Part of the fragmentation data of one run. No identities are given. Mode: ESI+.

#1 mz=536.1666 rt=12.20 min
91.0576=114,149.0453=118,167.0558=312,223.0643=38,225.0433=44,239.0955=78,281.0512=109,283.0302=63,299.0620=1000,344.9774=164,359.0302=86,415.0374=129,503.1091=54

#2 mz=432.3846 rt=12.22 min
81.0702=47,91.0544=174,93.0701=352,95.0856=54,107.0859=33,110.0967=52,119.0858=718,125.0965=33,136.1124=1000,138.1281=47,151.1121=299,168.1387=499,400.3582=91

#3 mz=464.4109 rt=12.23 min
81.0701=45,91.0544=41,93.0701=36,119.0858=75,136.1125=88,151.1120=42,168.1387=763,200.1649=1000,432.3850=83

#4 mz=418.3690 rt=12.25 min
81.0703=48,83.0861=46,91.0544=93,93.0701=378,95.0858=185,109.1014=111,110.0966=74,111.0808=54,119.0858=285,136.1124=295,137.0964=197,154.1230=1000,247.2418=45,282.2794=122

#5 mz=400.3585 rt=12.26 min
91.0544=124,93.0702=87,119.0858=1000,136.1124=351,311.2943=64

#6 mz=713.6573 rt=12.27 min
95.0857=35,105.0701=897,117.0700=150,122.0967=75,131.0860=175,145.1015=66,355.2999=99,367.2989=46,384.3271=527,401.3536=376,414.3739=1000,431.4008=309,695.6476=259

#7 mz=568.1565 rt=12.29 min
91.0576=209,149.0453=115,163.0609=378,167.0558=238,181.0714=923,237.0799=206,281.0525=76,283.0313=102,297.0461=679,299.0617=1000,344.9773=461,359.0291=152,415.0378=350,519.1032=869

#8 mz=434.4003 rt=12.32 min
81.0704=65,91.0544=98,93.0701=1000,95.0858=61,110.0967=121,133.1015=884,138.1280=56,150.1280=139,151.1121=788,153.1278=136,168.1386=352,284.2952=993

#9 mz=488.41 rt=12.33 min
80.9482=653,87.9772=643,90.9771=1000,107.0857=107,148.9836=146,152.9657=154,158.9652=575,192.1549=123,207.1387=137,216.9243=657,220.9536=514,226.9507=827,288.9417=110,373.9557=119

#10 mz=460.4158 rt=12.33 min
81.0702=79,91.0544=60,93.0701=1000,97.1011=45,98.0967=50,105.0700=61,107.0856=43,110.0967=156,133.1014=819,150.1281=132,151.1121=660,168.1387=324,293.2820=53,310.3105=156

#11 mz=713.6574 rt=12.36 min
105.0702=909,117.0701=156,122.0968=56,131.0859=220,145.1016=67,355.3006=59,384.3276=494,401.3536=354,414.3742=1000,431.4002=311,695.6465=215

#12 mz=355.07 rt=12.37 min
82.9451=235,90.9767=244,91.0576=1000,103.0756=54,114.0738=129,158.9648=57,268.9779=256,285.0099=968,303.0203=46,355.0710=739

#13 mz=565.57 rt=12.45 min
281.2954=289,282.2794=943,299.3058=171,309.3265=285,310.3106=1000,327.3371=188,565.5667=141

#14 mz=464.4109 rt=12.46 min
90.9770=31,95.0857=212,97.1014=123,123.0808=33,140.1073=399,168.1388=148,172.1336=1000,182.1911=67,200.2013=431

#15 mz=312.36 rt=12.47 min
85.1015=7,88.0760=13,90.9768=17,102.0917=7,107.9671=21,271.3198=13,312.3620=1000

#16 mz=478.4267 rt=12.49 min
81.0702=42,95.0856=32,147.1171=32,182.1544=847,214.1806=1000,446.4002=95

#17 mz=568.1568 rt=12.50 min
91.0575=203,149.0452=48,163.0604=202,167.0558=240,181.0716=560,226.9529=98,227.9565=47,237.0796=150,297.0476=227,299.0613=265,344.9778=398,415.0369=344,431.0308=60,519.1033=1000

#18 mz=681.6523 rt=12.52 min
83.0858=36,100.1123=749,117.1389=120,364.3583=239,381.3849=939,645.6309=1000,663.6384=68

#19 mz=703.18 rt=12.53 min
91.0576=1000,167.0558=472,226.9522=325,239.0955=321,285.0099=457,299.0619=743,300.0625=495,344.9765=265,345.9788=268,355.0705=530,356.0714=669,359.0305=277,360.0291=281,416.0387=373

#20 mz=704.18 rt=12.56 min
91.0576=935,167.0558=493,239.0952=295,285.0097=430,287.0073=247,299.0623=607,300.0632=254,301.0598=407,355.0709=743,356.0717=467,357.0688=1000,359.0302=269,417.0354=351,447.0803=245

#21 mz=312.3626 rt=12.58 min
90.9768=22,107.9670=22,158.9646=13,271.3195=12,312.3622=1000

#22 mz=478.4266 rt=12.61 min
81.0704=34,182.1544=724,214.1806=1000,446.4009=69

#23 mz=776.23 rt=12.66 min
91.0576=567,149.0453=126,167.0559=277,223.0644=295,225.0436=284,268.9788=99,281.0512=110,285.0101=739,299.0620=890,355.0710=1000,359.0295=619,371.1025=256,373.0818=70,429.0897=242

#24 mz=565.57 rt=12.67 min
281.2956=295,282.2796=1000,299.3060=228,309.3268=334,310.3108=967,327.3377=198,565.5670=146

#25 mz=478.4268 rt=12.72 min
95.0859=32,109.1015=97,137.0966=33,154.1231=622,186.1494=1000,446.3991=41

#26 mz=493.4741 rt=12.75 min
210.1859=1000,227.2125=174

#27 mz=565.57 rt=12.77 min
281.2954=319,282.2796=1000,299.3059=230,309.3268=292,310.3109=956,327.3377=217,565.5661=185

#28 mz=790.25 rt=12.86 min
91.0576=658,149.0454=129,167.0560=267,223.0645=195,225.0437=229,237.0800=967,239.0957=88,281.0513=105,285.0102=645,299.0620=1000,355.0711=965,359.0296=711,371.1023=241,429.0900=285

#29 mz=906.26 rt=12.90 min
91.0577=848,149.0460=202,167.0558=552,221.0853=193,225.0439=575,226.9525=147,239.0958=659,285.0101=472,299.0623=924,344.9768=189,355.0711=833,359.0294=1000,418.9967=135,429.0901=545

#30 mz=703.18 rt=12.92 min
90.9768=422,91.0576=164,156.1752=123,158.9644=402,167.0555=129,226.9521=1000,227.2010=104,239.0959=54,299.0622=71,300.0617=115,345.9776=65,359.0300=61,362.9281=213,461.9557=55

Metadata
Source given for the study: environmental samples
Mass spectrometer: Q Exactive
Extract: solid-phase extraction (PPL)
Setting: coral reef, Moorea
Material: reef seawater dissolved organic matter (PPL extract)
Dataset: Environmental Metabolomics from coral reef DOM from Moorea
